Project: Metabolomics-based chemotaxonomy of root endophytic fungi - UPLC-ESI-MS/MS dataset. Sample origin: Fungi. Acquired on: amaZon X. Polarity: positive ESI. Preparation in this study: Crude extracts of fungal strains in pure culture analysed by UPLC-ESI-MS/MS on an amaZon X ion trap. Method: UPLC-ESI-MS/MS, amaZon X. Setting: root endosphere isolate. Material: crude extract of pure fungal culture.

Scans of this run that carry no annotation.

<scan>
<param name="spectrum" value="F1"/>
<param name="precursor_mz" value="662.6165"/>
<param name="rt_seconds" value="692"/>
<mz>549.255 336.147 550.272 449.189 337.190 354.196 450.248 218.079 551.228 236.138 467.258 338.141 355.141 536.170</mz>
<h>100 61 31 27 15 11 9 9 6 5 3 2 2 2</h>
</scan>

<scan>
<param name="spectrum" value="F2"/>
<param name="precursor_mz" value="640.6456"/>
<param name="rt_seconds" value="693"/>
<mz>196.122 214.123 527.264 427.206 612.296 528.319 428.336 197.070 215.106 186.140 314.184 445.153 268.079 613.140 623.308 594.281 465.059 622.348 599.112 611.483 613.384</mz>
<h>100 39 28 21 16 11 9 9 6 6 4 3 3 3 3 3 2 2 2 2 2</h>
</scan>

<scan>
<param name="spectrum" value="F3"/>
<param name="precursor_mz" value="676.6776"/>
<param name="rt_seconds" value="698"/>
<mz>563.263 336.174 549.261 564.255 350.165 463.232 550.252 449.249 337.185 565.238 351.212 464.274 218.119 354.185 450.235 232.100 368.126 551.276 236.158 338.117 355.158</mz>
<h>100 59 46 34 27 26 19 15 14 9 9 8 7 6 5 5 4 3 3 3 2</h>
</scan>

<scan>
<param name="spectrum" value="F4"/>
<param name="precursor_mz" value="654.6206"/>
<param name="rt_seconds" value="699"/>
<mz>196.120 210.144 214.135 541.260 441.227 626.288 228.117 527.275 427.242 542.300 211.134 627.230 197.109 442.268 314.105 229.137 215.071 186.096 636.364 200.135 428.219 543.341 459.116 528.142 445.212 414.278 230.040</mz>
<h>100 89 49 41 31 30 20 16 15 11 10 8 7 7 6 6 5 4 3 3 3 3 3 3 2 2 2</h>
</scan>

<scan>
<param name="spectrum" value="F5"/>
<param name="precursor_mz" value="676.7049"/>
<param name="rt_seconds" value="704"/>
<mz>563.252 336.153 549.243 564.246 350.169 463.220 337.143 449.238 550.228 565.258 464.231 351.123 354.171 218.039 232.115 355.138 236.073 551.322 450.215 352.114</mz>
<h>100 73 52 42 32 26 23 15 14 11 10 6 5 5 4 3 3 3 3 2</h>
</scan>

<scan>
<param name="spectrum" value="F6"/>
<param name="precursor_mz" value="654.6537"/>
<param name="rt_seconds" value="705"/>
<mz>210.134 196.130 214.104 228.123 541.243 527.241 441.273 626.286 427.176 528.190 211.138 197.026 200.116 627.243 542.225 314.201 625.991 215.062 445.198 459.072 185.979 414.226 428.173 411.272 442.246 513.397 543.257</mz>
<h>100 84 39 30 27 27 23 18 15 9 8 7 7 7 6 6 5 4 4 4 3 3 3 3 2 2 2</h>
</scan>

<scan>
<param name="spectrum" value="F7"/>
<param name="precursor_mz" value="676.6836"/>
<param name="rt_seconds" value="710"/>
<mz>563.264 336.180 564.240 549.227 350.189 463.248 550.249 449.204 351.163 337.177 218.170 354.147 368.178 565.213 464.191 450.251 232.160 236.178 551.172 481.248</mz>
<h>100 53 42 39 29 26 13 13 10 9 9 9 7 6 5 4 3 2 2 2</h>
</scan>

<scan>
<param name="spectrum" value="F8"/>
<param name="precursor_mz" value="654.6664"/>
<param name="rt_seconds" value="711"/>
<mz>196.132 210.110 214.109 541.225 441.245 228.153 626.275 527.222 542.259 442.235 197.139 427.223 211.085 627.304 215.067 528.307 200.130 625.757 229.162 314.179 415.238 423.249 445.026 458.900 636.494 186.170 528.038</mz>
<h>100 97 50 33 32 28 20 18 16 14 13 13 10 9 7 6 6 4 4 4 3 3 3 3 2 2 2</h>
</scan>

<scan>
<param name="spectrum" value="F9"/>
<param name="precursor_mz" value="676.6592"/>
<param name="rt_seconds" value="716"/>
<mz>563.265 336.158 549.256 350.183 564.207 463.238 337.150 550.250 464.259 351.164 449.215 218.083 354.179 565.281 368.153 450.304 232.079 481.315 355.159</mz>
<h>100 60 43 31 30 28 15 12 9 9 8 7 6 5 5 5 3 3 3</h>
</scan>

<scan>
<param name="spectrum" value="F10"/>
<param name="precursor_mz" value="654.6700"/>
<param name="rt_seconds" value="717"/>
<mz>210.145 196.147 214.118 527.283 441.221 228.100 626.329 541.232 442.209 427.233 211.151 197.110 542.268 459.101 528.304 444.908 186.100 215.051 627.320 328.202 628.272 529.298 460.215 414.179 627.054 377.334 200.068 314.162</mz>
<h>100 87 50 27 26 25 22 14 13 13 12 11 8 8 7 5 5 4 4 4 4 4 4 4 3 3 3 3</h>
</scan>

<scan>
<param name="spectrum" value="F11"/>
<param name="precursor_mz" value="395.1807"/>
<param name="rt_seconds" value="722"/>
<mz>311.207 377.292 269.224 251.175 375.314 293.238 307.237 378.277 312.222 267.194 325.187 283.173 335.263 337.245 271.176 297.202 376.312 241.121 294.249 253.191 252.110 270.155 227.135 185.223 309.221 215.222 213.169 323.148</mz>
<h>100 98 51 37 37 34 28 24 19 15 15 13 13 11 11 10 9 8 7 7 7 7 6 6 6 6 6 6</h>
</scan>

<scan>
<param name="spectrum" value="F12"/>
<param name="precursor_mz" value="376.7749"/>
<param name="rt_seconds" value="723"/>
<mz>251.158 249.114 171.108 157.124 159.109 197.092 253.204 293.200 250.100 291.143 252.188 277.126 223.080 185.128 305.216 211.123 199.102 283.191 235.105 209.075 195.071 221.124 225.112 265.100 213.133 183.090 128.098 160.091</mz>
<h>100 77 55 51 36 31 30 28 24 18 18 17 16 15 14 13 13 11 10 10 9 8 7 6 6 6 6 6</h>
</scan>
